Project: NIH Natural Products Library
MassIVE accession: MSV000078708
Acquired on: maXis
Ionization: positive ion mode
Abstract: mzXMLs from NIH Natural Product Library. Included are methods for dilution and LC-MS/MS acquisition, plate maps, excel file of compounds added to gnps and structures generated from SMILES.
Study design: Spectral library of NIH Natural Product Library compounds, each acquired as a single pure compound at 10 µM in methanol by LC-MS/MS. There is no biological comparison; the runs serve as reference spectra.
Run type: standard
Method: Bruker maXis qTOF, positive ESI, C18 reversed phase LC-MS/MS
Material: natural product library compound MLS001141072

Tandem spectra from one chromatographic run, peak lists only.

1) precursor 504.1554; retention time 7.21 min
- 463.1880:10000
- 184.8905:7119
- 332.1838:6001
- 502.3668:5601
- 501.3730:5122
- 135.0847:5039
- 371.1637:4961
- 270.1706:4399
- 442.3165:4160
- 179.0664:3840
- 335.2837:3601
- 502.4319:3601
- 197.0792:3521
- 446.2390:3440
- 502.3149:3359
- 200.9410:3279
- 181.1167:3201
- 325.1964:3201
- 163.1111:3120
- 390.1901:3120
- 153.0525:3040
- 209.1328:2881
- 236.1193:2881
- 395.1757:2881
- 359.2023:2800
- 140.0071:2720
- 445.2053:2720
- 445.3022:2720

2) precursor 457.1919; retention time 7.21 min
- 149.0968:10000
- 291.1196:9562
- 187.1417:7608
- 374.1375:6955
- 442.5258:6302
- 115.0202:5868
- 417.2364:5649
- 455.3328:5215
- 278.3381:5000
- 151.0816:4347
- 367.3087:3913
- 321.9242:2174
- 268.8049:1087

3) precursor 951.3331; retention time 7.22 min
- 313.1790:10000
- 106.9468:6777
- 311.2228:6777
- 171.0654:6665
- 201.2035:6333
- 598.6249:6221
- 421.2523:6001
- 553.3777:5444
- 218.9201:5332
- 554.2825:5332
- 602.7616:5332
- 240.0194:5112
- 226.9584:5000
- 490.8025:4778
- 471.2862:4556
- 947.3965:4556
- 723.8445:4443
- 554.3842:4333
- 949.6830:4333
- 153.0550:4221
- 348.1234:4221
- 371.1523:4221
- 607.4863:4221
- 481.9054:4111
- 947.6527:4111
- 224.0980:3999
- 473.8216:3999
- 222.9137:3889

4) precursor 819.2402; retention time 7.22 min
- 421.2521:10000
- 466.7946:4609
- 352.8257:4521
- 809.4670:4348
- 175.1189:4260
- 219.1115:4087
- 361.2497:3999
- 240.0999:3914
- 597.3303:3914
- 643.3653:3914
- 471.2732:3826
- 683.8864:3826
- 330.8957:3479
- 215.2052:3391
- 213.0874:3303
- 465.2006:3130
- 483.3483:3044
- 372.2804:2957
- 426.2818:2957
- 666.6586:2957
- 419.3088:2869
- 763.8585:2869
- 505.4299:2783
- 227.1264:2695
- 656.4203:2695
- 774.4677:2695
- 422.2478:2610
- 495.8775:2610

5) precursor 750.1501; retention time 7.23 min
- 709.3784:10000
- 710.3823:7832
- 711.3821:6553
- 693.3477:2312
- 712.3829:2030
- 694.3499:1863
- 695.3419:1566
- 487.1943:1156
- 441.2971:928
- 653.3196:859
- 631.4246:616
- 696.3558:570
- 489.1796:494
- 331.1408:479
- 654.3243:479
- 505.1839:441
- 655.3198:433
- 401.1877:418
- 351.0654:411
- 243.9420:403
- 661.1458:403
- 309.2667:388
- 709.9603:388
- 228.1053:380
- 242.9236:380
- 217.0131:373
- 257.1602:373
- 333.0579:373

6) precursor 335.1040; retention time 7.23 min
- 210.9226:10000
- 150.1364:9150
- 117.0699:8296
- 237.2247:8296
- 224.1248:7871
- 240.2569:5532
- 215.1290:4468

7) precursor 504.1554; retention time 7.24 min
- 502.3729:10000
- 444.2983:9736
- 210.0967:8687
- 197.0888:8159
- 254.1422:7632
- 247.0920:6841
- 501.3632:6841
- 190.1210:6577
- 369.3140:6055
- 375.2356:6055
- 153.0599:5923
- 235.0715:5923
- 332.1659:5923
- 447.2564:5923
- 142.9997:5791
- 179.0643:5791
- 184.8860:5791
- 371.1583:5659
- 502.2890:5659
- 304.1810:5396
- 254.2830:5264
- 336.2101:5264
- 464.1881:5264
- 473.3538:5264
- 191.1078:5132
- 217.1010:5132
- 412.4933:5132
- 481.2066:5132

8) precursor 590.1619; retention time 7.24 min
- 336.2137:10000
- 530.3332:7816
- 280.1529:7239
- 528.3341:7239
- 588.3458:7012
- 310.3211:6205
- 243.9266:5745
- 216.1416:5632
- 223.0976:5632
- 335.2134:5632
- 109.0857:5515
- 214.1317:5402
- 541.0546:5402
- 262.1505:5289
- 331.2144:5289
- 119.0964:5172
- 468.3182:5172
- 349.9827:5059
- 465.2136:5059
- 140.0754:4941
- 123.1155:4828
- 238.1360:4711
- 245.1436:4711
- 247.0982:4711
- 279.1190:4711
- 418.2159:4711
- 477.2330:4711
- 519.9817:4711

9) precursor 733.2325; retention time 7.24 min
- 421.2517:10000
- 424.3322:7466
- 464.2267:7466
- 200.8649:6401
- 353.2782:6401
- 418.2968:6401
- 182.9345:6133
- 255.9265:6133
- 202.9662:6001
- 227.9640:6001
- 213.8231:5864
- 336.2249:5864
- 535.0575:5864
- 154.0588:5732
- 279.0863:5732
- 407.1225:5732
- 218.9113:5601
- 372.8144:5601
- 449.2039:5601
- 184.8860:5469
- 233.0679:5469
- 561.3384:5469
- 200.9495:5332
- 487.2946:5332
- 623.3701:5332
- 309.1302:5200
- 621.3393:5200
- 631.2713:5200

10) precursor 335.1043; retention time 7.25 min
- 168.0265:10000
- 149.0219:5542
- 150.0221:2747
- 224.1253:2590
- 122.0207:2280
- 215.0798:2280
- 224.9664:2280
- 134.9413:2228
- 114.0874:2124
- 240.2667:2073
- 333.2176:2020
- 117.1283:1865
- 250.1460:1814
- 303.1724:1658
- 140.0310:1503

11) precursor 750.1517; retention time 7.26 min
- 709.3812:10000
- 710.3839:5483
- 711.3801:4421
- 712.3857:2610
- 695.3447:1720
- 693.3514:1642
- 713.4070:1300
- 694.3461:916
- 632.4399:718
- 748.4864:667
- 696.3647:573
- 315.0500:565
- 148.1170:496
- 439.5132:496
- 488.1845:479
- 504.3264:479
- 615.9941:479
- 666.5241:479
- 712.1969:471
- 299.2655:462
- 387.2111:462
- 352.1576:445
- 692.1417:436
- 691.3826:428
- 228.0817:419
- 346.7849:419
- 449.1416:419
- 371.1569:410

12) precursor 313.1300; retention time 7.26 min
- 99.0443:10000
- 127.0391:5557
- 126.0325:3210
- 258.1256:2964
- 123.1092:2839
- 99.0605:2715
- 155.1406:2593
- 101.0513:2407
- 104.0950:2346
- 100.9593:2037

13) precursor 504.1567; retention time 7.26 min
- 444.3044:10000
- 445.3350:7075
- 107.0500:6992
- 446.3031:6992
- 236.1282:6099
- 190.1275:5933
- 388.2323:5933
- 502.3229:5854
- 252.1300:5205
- 392.2086:5039
- 501.3708:5039
- 135.0788:4714
- 444.3710:4553
- 163.1343:4473
- 146.0243:4229
- 335.2197:4229
- 107.9684:4065
- 376.3172:4065
- 444.1654:4065
- 121.0793:3984
- 234.1239:3984
- 173.1416:3901
- 181.1250:3821
- 254.1418:3740
- 249.1114:3660
- 323.7989:3660
- 162.1266:3577
- 274.0981:3577

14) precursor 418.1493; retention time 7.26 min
- 139.9415:10000
- 102.0803:8369
- 160.1156:8164
- 284.8280:7754
- 233.0380:7549
- 335.2444:7549
- 129.9912:7349
- 232.0940:7144
- 299.2747:6328
- 306.1573:6328
- 307.1324:6123
- 348.2281:4285
- 306.2262:2449

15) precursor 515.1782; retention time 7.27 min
- 156.9506:10000
- 118.0521:8278
- 137.0581:7187
- 156.0169:6874
- 277.0486:6717
- 270.2170:6561
- 121.0683:6404
- 183.0587:6091
- 182.8891:5935
- 213.0792:5778
- 395.3111:5309
- 173.0997:5157
- 216.1055:5157
- 147.0410:5000
- 184.8918:5000
- 478.3521:4843
- 140.0051:4530
- 166.0606:4530
- 242.8466:4530
- 283.1710:4530
- 400.7671:4530
- 444.3878:4061
- 513.3550:4061
- 513.3911:4061
- 396.3407:3748
- 512.4806:3748
- 474.3773:2811
- 214.1875:1874

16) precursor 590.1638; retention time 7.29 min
- 531.3471:10000
- 262.1532:7453
- 470.3117:6927
- 260.1379:5878
- 180.1274:4911
- 339.2580:4823
- 358.2120:4474
- 530.3690:4474
- 184.8875:4385
- 415.1831:4385
- 254.8999:4297
- 234.1476:4211
- 206.9617:4034
- 156.0756:3948
- 346.7828:3948
- 476.2263:3859
- 142.0758:3771
- 367.0772:3771
- 380.1686:3685
- 119.0490:3596
- 215.1033:3596
- 581.2339:3596
- 586.3266:3596
- 216.1369:3508
- 418.2010:3508
- 187.9874:3422
- 216.0999:3422
- 222.8996:3333

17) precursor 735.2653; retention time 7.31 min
- 733.4954:10000
- 297.0894:8148
- 251.0876:7038
- 217.1010:5924
- 449.2239:5091
- 279.1490:4724
- 215.0800:4538
- 261.1140:4538
- 368.7444:4259
- 463.1853:4259
- 97.1010:4074
- 240.9083:4074
- 279.0764:4074
- 163.1035:3888
- 189.0936:3888
- 234.0960:3888
- 673.5059:3795
- 375.1508:3612
- 233.0709:3519
- 243.9391:3519
- 298.8725:3519
- 335.1016:3519
- 598.2502:3519
- 674.4877:3519
- 184.8806:3426
- 259.0052:3333
- 286.1322:3333
- 673.4545:3333

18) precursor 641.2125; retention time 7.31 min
- 606.3896:10000
- 129.0713:8116
- 639.4329:6703
- 95.0854:5765
- 437.8615:5765
- 172.1579:5527
- 292.9052:5294
- 605.7020:5294
- 257.1762:5177
- 606.8684:5056
- 639.3961:5056
- 190.0143:4823
- 548.2916:4823
- 312.2912:4706
- 390.2023:4706
- 553.3787:4706
- 601.1210:4585
- 639.5948:4585
- 606.9062:4468
- 639.5444:4468
- 599.2242:4352
- 250.8921:4235
- 285.2743:4235
- 242.8399:4116
- 315.1856:4116
- 372.1691:4116
- 99.9815:4000
- 311.3107:4000

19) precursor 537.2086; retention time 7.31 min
- 535.2279:10000
- 535.2997:10000
- 294.0782:9439
- 371.1647:8699
- 234.0778:8332
- 465.2136:8143
- 210.0910:7959
- 286.1423:7959
- 189.0881:7587
- 426.1956:7587
- 457.3312:7587
- 218.1051:7403
- 461.2939:7403
- 107.0889:7220
- 193.0940:7220
- 161.0813:6847
- 230.9246:6663
- 285.8259:6663
- 365.1909:6663
- 299.0618:6480
- 361.2346:6480
- 381.0877:6480
- 477.3374:6296
- 512.7814:6296
- 423.1768:6107
- 182.0875:5924
- 223.0683:5924
- 295.0962:5924

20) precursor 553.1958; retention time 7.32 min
- 313.1791:10000
- 550.6192:5576
- 128.9626:5308
- 516.7772:5220
- 162.9076:4778
- 287.0651:4690
- 183.1658:4424
- 129.9840:4248
- 297.2777:4160
- 144.0869:3982
- 374.2565:3982
- 107.9680:3894
- 285.1025:3894
- 490.3214:3716
- 551.4085:3628
- 314.1895:3540
- 269.8629:3452
- 158.9562:3362
- 516.2751:3362
- 299.3540:3274
- 317.1458:3274
- 454.9034:3186
- 496.2448:3098
- 419.1792:3008
- 463.4374:3008
- 285.0032:2920
- 298.3402:2920
- 468.8734:2920

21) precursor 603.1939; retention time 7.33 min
- 223.1373:10000
- 547.3825:7791
- 252.1196:6883
- 544.4342:6883
- 409.2608:6364
- 360.7614:6234
- 107.0867:5971
- 274.0378:5971
- 135.0033:5841
- 521.3932:5841
- 543.3480:5582
- 244.0942:5452
- 311.9286:5452
- 251.1283:5322
- 344.8517:5322
- 353.2478:5322
- 277.1834:5193
- 194.0824:5063
- 335.2104:5063
- 442.7054:5063
- 474.7356:5063
- 543.3816:5063
- 224.8820:4933
- 364.0920:4933
- 491.2585:4933
- 544.3785:4933
- 120.0038:4803
- 171.0626:4803

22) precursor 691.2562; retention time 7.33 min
- 434.9214:10000
- 577.3076:8874
- 249.1546:8067
- 607.8829:7905
- 689.4258:7905
- 607.4316:7743
- 462.2213:7581
- 688.5363:7423
- 357.1828:7261
- 287.1899:7099
- 556.1484:6937
- 607.5542:6937
- 559.3118:6617
- 291.8872:6131
- 423.3974:6131
- 604.4088:6131
- 470.3182:5968
- 525.3047:5968
- 586.7096:5968
- 411.2608:5806
- 630.4156:5806
- 688.4597:5806
- 688.8862:5806
- 288.9194:5649
- 614.6047:5649
- 689.2467:5649
- 473.2965:5486
- 226.9462:5324

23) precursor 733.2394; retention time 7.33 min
- 279.0823:10000
- 206.0913:7854
- 196.0672:7286
- 270.9953:7286
- 190.0717:6997
- 586.3915:6713
- 133.1021:6569
- 247.1542:6569
- 731.0099:6569
- 128.9513:6429
- 155.9667:6285
- 195.1069:6285
- 407.1461:6285
- 251.0999:6141
- 233.0797:6001
- 184.8872:5712
- 237.1110:5712
- 316.8162:5712
- 673.4508:5428
- 281.0940:5284
- 217.0919:5144
- 297.0959:5144
- 371.1591:5000
- 677.4518:5000
- 588.3451:4856
- 207.0954:4714
- 442.2909:4714
- 450.2036:4714

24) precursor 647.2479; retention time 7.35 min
- 561.3867:10000
- 308.1641:6627
- 533.9308:6627
- 190.1204:6158
- 560.3068:6158
- 311.0934:5927
- 438.4662:5927
- 252.9616:5813
- 347.1785:5696
- 147.1121:5231
- 643.4268:5231
- 560.1373:5000
- 562.3942:5000
- 206.1547:4766
- 323.1972:4766
- 441.2086:4766
- 613.3979:4766
- 203.1168:4649
- 306.8950:4649
- 309.3266:4418
- 283.9148:4301
- 364.3019:4301
- 207.0992:4184
- 406.2079:4184
- 576.8793:4184
- 341.0157:4070
- 353.7764:4070
- 555.3287:4070

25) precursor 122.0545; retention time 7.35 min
- 106.0652:10000
- 107.0726:4255
- 100.8932:532

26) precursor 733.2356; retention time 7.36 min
- 289.1435:10000
- 328.1539:9816
- 502.3835:9633
- 135.0059:9077
- 237.0748:8888
- 184.8870:8704
- 650.5092:8704
- 203.0827:8337
- 465.2399:8337
- 548.7631:8337
- 233.0803:7964
- 203.0203:7781
- 391.0918:7781
- 618.4164:7781
- 235.0810:7592
- 279.0830:7592
- 730.5491:7592
- 554.0444:7408
- 664.4413:7408
- 674.3954:7408
- 218.1054:7225
- 406.4005:7036
- 206.0861:6852
- 265.1337:6852
- 533.0436:6852
- 673.4562:6852
- 252.9901:6669
- 403.2529:6669

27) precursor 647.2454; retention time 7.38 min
- 442.2960:10000
- 528.3711:9179
- 439.1705:8200
- 465.3083:7704
- 592.4133:7704
- 129.9865:7538
- 184.8807:7538
- 629.2531:7379
- 441.9277:7214
- 151.0769:7048
- 173.1361:6883
- 258.1476:6883
- 286.1480:6724
- 304.1595:6724
- 347.1881:6393
- 508.2981:6393
- 598.5330:6393
- 579.8658:6231
- 408.3768:6066
- 543.3770:6066
- 621.2157:6066
- 305.1470:5903
- 462.2865:5903
- 178.1318:5738
- 291.1196:5738
- 332.2188:5738
- 407.2915:5573
- 557.6384:5573

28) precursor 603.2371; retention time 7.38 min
- 542.3400:10000
- 292.1526:7959
- 274.1441:6191
- 246.1530:5442
- 543.3546:4491
- 201.1277:4421
- 565.1412:4421
- 248.1508:3809
- 518.3676:3604
- 228.1445:3537
- 269.0858:3471
- 265.1030:3265
- 239.0770:3198
- 303.1823:3129
- 369.1957:3129
- 366.2325:3061
- 431.2240:3061
- 193.0997:2994
- 261.1013:2994
- 298.8624:2994
- 313.3087:2994
- 350.1803:2994
- 426.2452:2994
- 129.0714:2925
- 219.1382:2925
- 293.1533:2925
- 288.2911:2858
- 334.0751:2858

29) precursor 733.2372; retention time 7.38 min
- 673.4693:10000
- 207.0945:6704
- 731.5389:6489
- 161.0941:6172
- 234.0779:5957
- 217.0748:5532
- 562.3342:5317
- 561.3506:5107
- 679.4336:5000
- 730.5455:5000
- 309.1514:4788
- 323.2114:4788
- 568.3301:4788
- 189.0253:4575
- 651.3162:4575
- 184.8942:4468
- 243.8988:4468
- 261.0691:4468
- 582.3127:4468
- 306.8844:4363
- 421.1201:4363
- 562.3672:4255
- 253.8930:4148
- 622.3870:4148
- 730.5837:4148
- 119.0878:4043
- 452.7673:4043
- 487.2554:4043

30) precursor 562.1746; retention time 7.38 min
- 559.4197:10000
- 560.4198:8223
- 430.2881:5981
- 310.3284:5234
- 549.4671:4766
- 220.1441:4392
- 244.1600:4207
- 560.3536:4019
- 122.0887:3926
- 227.1205:3831
- 331.0444:3831
- 421.2427:3738
- 559.1152:3738
- 560.3113:3738
- 309.2529:3645
- 372.2807:3645
- 526.3235:3645
- 553.9644:3645
- 346.7907:3552
- 559.2470:3552
- 283.2778:3271
- 303.0368:3271
- 404.1925:3179
- 559.2891:3179
- 479.3227:3083
- 159.1071:2898
- 505.3140:2898
- 304.2264:2710
